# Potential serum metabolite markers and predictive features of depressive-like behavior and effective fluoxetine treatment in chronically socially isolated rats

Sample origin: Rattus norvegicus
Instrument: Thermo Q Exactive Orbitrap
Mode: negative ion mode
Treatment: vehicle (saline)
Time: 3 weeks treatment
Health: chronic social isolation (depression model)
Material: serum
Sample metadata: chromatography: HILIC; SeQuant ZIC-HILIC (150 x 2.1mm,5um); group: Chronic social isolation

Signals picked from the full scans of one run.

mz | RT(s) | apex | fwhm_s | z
221.0126 | 1036 | 5.1e4 | 46 | -
89.0040 | 1036 | 3.3e4 | 13 | -
75.0089 | 1039 | 3.5e5 | 23 | -
157.0128 | 1039 | 2.8e5 | 215 | -
277.0126 | 1039 | 1.2e5 | 17 | -
233.1507 | 1039 | 9.6e4 | 13 | -
187.0427 | 1039 | 6.0e4 | 60 | -
185.0130 | 1039 | 3.7e4 | 70 | -
251.0773 | 1039 | 3.5e4 | 43 | -
229.9526 | 1039 | 2.4e4 | 70 | -
266.9839 | 1039 | 2.4e4 | 13 | -
171.9873 | 1039 | 1.9e4 | 50 | -
186.0463 | 1039 | 1.4e4 | 83 | -
220.0079 | 1039 | 1.4e4 | 30 | -
199.0231 | 1039 | 1.3e4 | 17 | -
176.0572 | 1039 | 1.2e4 | 109 | -
321.0386 | 1039 | 1.1e4 | 13 | -
189.0416 | 1039 | 9.6e3 | 23 | -
87.0207 | 1039 | 9.0e3 | 331 | -
180.9245 | 1039 | 8.3e3 | 136 | -
88.0412 | 1039 | 7.7e3 | 149 | -
174.0028 | 1043 | 3.4e5 | 182 | -
89.0211 | 1043 | 1.1e5 | 20 | -
224.9997 | 1043 | 3.2e4 | 129 | -
238.9499 | 1043 | 1.6e4 | 40 | -
238.9320 | 1043 | 1.3e4 | 63 | -
177.0129 | 1043 | 1.1e4 | 30 | -
240.9469 | 1043 | 9.8e3 | 63 | -
204.0485 | 1043 | 9.4e3 | 60 | -
165.0314 | 1043 | 8.8e3 | 89 | -
123.0213 | 1043 | 8.2e3 | 46 | -
116.9084 | 1046 | 1.7e5 | 27 | -
118.9054 | 1046 | 1.7e5 | 13 | -
129.0206 | 1046 | 3.3e4 | 33 | -
148.9810 | 1046 | 2.1e4 | 116 | -
326.9033 | 1046 | 1.3e4 | 178 | -
100.9545 | 1046 | 7.1e3 | 43 | -
89.0472 | 1049 | 5.3e4 | 17 | -
89.0345 | 1049 | 3.5e4 | 36 | -
89.0037 | 1049 | 2.7e4 | 17 | -
211.0842 | 1049 | 2.6e4 | 10 | -
128.9343 | 1053 | 2.7e5 | 99 | -
77.0157 | 1053 | 1.1e4 | 26 | -
153.0316 | 1053 | 1.0e4 | 208 | -
129.0571 | 1056 | 3.5e5 | 30 | -
89.0025 | 1056 | 6.2e4 | 76 | -
94.9815 | 1056 | 8.4e3 | 16 | -
75.0089 | 1059 | 3.5e5 | 13 | -
89.0224 | 1059 | 2.6e5 | 116 | -
89.0157 | 1059 | 4.6e4 | 36 | -
160.8430 | 1063 | 3.1e5 | 53 | -
101.0254 | 1063 | 2.8e5 | 43 | -
162.8402 | 1063 | 2.7e5 | 33 | 1
118.9054 | 1063 | 2.3e5 | 30 | -
129.0207 | 1063 | 2.7e4 | 33 | -
217.0302 | 1063 | 1.1e4 | 53 | -
306.9190 | 1063 | 1.0e4 | 50 | -
75.9666 | 1063 | 7.7e3 | 162 | -
126.9372 | 1066 | 4.2e5 | 33 | 1
146.9398 | 1066 | 3.0e5 | 188 | -
248.9606 | 1066 | 3.8e4 | 202 | -
161.0942 | 1066 | 3.7e4 | 16 | -
89.0345 | 1066 | 2.7e4 | 23 | -
242.0521 | 1066 | 1.9e4 | 59 | -
77.0156 | 1066 | 1.2e4 | 20 | -
302.9420 | 1066 | 1.2e4 | 50 | -
75.0090 | 1069 | 3.4e5 | 17 | -
116.9085 | 1069 | 2.3e5 | 33 | -
89.0475 | 1069 | 5.4e4 | 43 | -
127.0046 | 1069 | 8.1e3 | 66 | -
245.8746 | 1069 | 7.3e3 | 155 | -
89.0464 | 1073 | 2.7e4 | 17 | -
94.0056 | 1073 | 9.2e3 | 33 | -
293.1354 | 1076 | 2.4e4 | 20 | -
215.0334 | 1079 | 2.3e4 | 96 | -
122.0261 | 1082 | 1.0e5 | 50 | -
89.0035 | 1082 | 3.2e4 | 33 | -
165.9070 | 1082 | 7.6e3 | 76 | -
109.0307 | 1082 | 7.3e3 | 92 | -
101.0254 | 1086 | 2.5e5 | 30 | -
118.9054 | 1086 | 2.1e5 | 30 | -
71.0139 | 1086 | 8.3e4 | 13 | 1
187.1095 | 1086 | 3.2e4 | 17 | -
89.0085 | 1086 | 1.2e4 | 23 | -
307.1511 | 1089 | 4.6e5 | 13 | 1
126.9372 | 1089 | 4.0e5 | 20 | -
129.0570 | 1089 | 3.2e5 | 23 | -
96.9704 | 1089 | 4.7e4 | 477 | -
375.1383 | 1089 | 3.6e4 | 17 | -
89.0161 | 1089 | 2.6e4 | 30 | -
116.9085 | 1096 | 2.0e5 | 33 | -
136.8643 | 1096 | 1.5e5 | 557 | -
71.0139 | 1096 | 8.7e4 | 50 | 1
89.0474 | 1096 | 5.8e4 | 23 | -
337.0129 | 1099 | 9.8e3 | 116 | -
89.0280 | 1102 | 2.1e5 | 50 | -
256.9367 | 1102 | 1.4e4 | 152 | -
405.0003 | 1102 | 7.9e3 | 135 | -
91.0293 | 1106 | 2.0e5 | 86 | -
94.0395 | 1106 | 7.7e3 | 83 | -
292.9866 | 1109 | 1.5e4 | 172 | -
130.9588 | 1109 | 7.8e3 | 172 | -
94.9816 | 1109 | 7.7e3 | 33 | -
470.8545 | 1109 | 7.5e3 | 36 | -
324.9239 | 1112 | 1.6e4 | 152 | -
360.9740 | 1112 | 1.0e4 | 155 | -
134.8663 | 1115 | 3.4e5 | 578 | -
86.0002 | 1115 | 1.4e5 | 50 | -
89.0346 | 1115 | 3.3e4 | 73 | -
129.0319 | 1115 | 1.3e4 | 255 | -
162.8401 | 1119 | 3.2e5 | 46 | -
137.0256 | 1119 | 7.1e4 | 494 | -
145.0518 | 1119 | 4.0e4 | 56 | -
144.9443 | 1119 | 2.3e4 | 441 | -
151.0411 | 1119 | 2.2e4 | 288 | -
160.8430 | 1122 | 3.6e5 | 99 | -
89.0158 | 1122 | 3.4e4 | 69 | -
368.9500 | 1122 | 9.0e3 | 142 | -
148.9712 | 1122 | 7.7e3 | 76 | -
89.0026 | 1125 | 5.6e4 | 23 | -
138.8613 | 1125 | 2.6e4 | 413 | -
78.9192 | 1125 | 9.1e3 | 36 | -
178.8161 | 1129 | 8.1e3 | 162 | -
164.8919 | 1135 | 1.5e4 | 162 | -
77.0153 | 1142 | 9.8e3 | 23 | -
300.9628 | 1142 | 9.4e3 | 132 | -
89.0474 | 1145 | 6.5e4 | 76 | -
89.0421 | 1145 | 9.6e3 | 92 | -
103.0411 | 1149 | 4.5e5 | 96 | -
118.9054 | 1149 | 2.3e5 | 116 | -
116.9085 | 1149 | 2.3e5 | 33 | -
122.0261 | 1149 | 1.1e5 | 545 | -
89.0020 | 1149 | 4.8e4 | 26 | -
162.8950 | 1149 | 3.4e4 | 159 | -
89.0336 | 1149 | 3.2e4 | 59 | -
316.9477 | 1149 | 2.4e4 | 202 | -
112.9912 | 1149 | 1.5e4 | 69 | -
103.9531 | 1149 | 1.2e4 | 92 | -
126.9372 | 1152 | 4.3e5 | 76 | -
75.0089 | 1152 | 3.5e5 | 23 | -
128.9343 | 1152 | 2.7e5 | 59 | -
101.0254 | 1152 | 2.4e5 | 43 | -
120.9025 | 1152 | 8.1e4 | 212 | -
146.9842 | 1152 | 4.9e4 | 198 | -
82.9464 | 1152 | 2.4e4 | 222 | -
136.0527 | 1152 | 8.7e3 | 99 | -
191.1086 | 1152 | 8.2e3 | 46 | -
77.0157 | 1155 | 1.0e4 | 76 | -
170.9452 | 1155 | 8.0e3 | 185 | -
129.0570 | 1158 | 3.5e5 | 46 | -
71.0139 | 1158 | 9.1e4 | 46 | 1
89.0462 | 1158 | 3.0e4 | 17 | -
90.0271 | 1158 | 1.6e4 | 40 | -
89.0029 | 1162 | 6.1e4 | 40 | -
394.8904 | 1162 | 7.6e3 | 155 | -
89.0344 | 1168 | 3.2e4 | 46 | -
121.0722 | 1168 | 1.2e4 | 83 | -
122.8996 | 1168 | 1.2e4 | 49 | -
269.0253 | 1168 | 1.2e4 | 158 | -
145.0518 | 1172 | 3.7e4 | 69 | -
91.0292 | 1175 | 1.9e5 | 16 | -
89.0018 | 1175 | 4.2e4 | 13 | -
346.9681 | 1178 | 9.4e3 | 46 | -
94.9815 | 1182 | 7.7e3 | 142 | -
232.9756 | 1185 | 1.7e4 | 155 | -
61.9882 | 1188 | 4.5e5 | 40 | -
91.0293 | 1188 | 2.0e5 | 60 | -
89.0154 | 1188 | 4.4e4 | 27 | -
73.9708 | 1191 | 9.4e4 | 391 | -
304.0255 | 1191 | 7.6e3 | 50 | -
354.9571 | 1195 | 1.5e4 | 123 | -
208.9540 | 1198 | 1.5e4 | 76 | -
330.9958 | 1201 | 2.2e4 | 83 | -
193.8777 | 1201 | 1.0e4 | 66 | -
116.0447 | 1201 | 7.5e3 | 20 | -
218.9827 | 1205 | 2.7e5 | 47 | 1
304.9139 | 1205 | 1.2e5 | 23 | 1
118.9675 | 1205 | 1.2e5 | 37 | -
178.9498 | 1205 | 1.1e5 | 37 | -
188.9725 | 1205 | 1.0e5 | 37 | 1
242.9435 | 1205 | 7.7e4 | 40 | -
320.8862 | 1205 | 5.4e4 | 43 | -
348.9402 | 1205 | 4.3e4 | 23 | -
286.9696 | 1205 | 4.1e4 | 76 | -
89.0034 | 1205 | 4.0e4 | 27 | -
174.9490 | 1205 | 3.8e4 | 30 | -
191.9471 | 1205 | 2.9e4 | 53 | -
129.0206 | 1205 | 2.8e4 | 93 | -
174.9633 | 1205 | 2.8e4 | 30 | -
372.9014 | 1205 | 2.1e4 | 30 | -
130.9668 | 1205 | 2.0e4 | 33 | -
166.9252 | 1205 | 1.9e4 | 33 | -
392.9663 | 1205 | 1.5e4 | 40 | -
434.8719 | 1205 | 1.4e4 | 17 | -
174.9671 | 1205 | 1.3e4 | 40 | -
460.9540 | 1205 | 1.2e4 | 23 | -
150.9551 | 1205 | 1.1e4 | 33 | -
388.8736 | 1205 | 1.0e4 | 27 | -
235.9727 | 1205 | 1.0e4 | 60 | -
163.0411 | 1205 | 9.6e3 | 27 | -
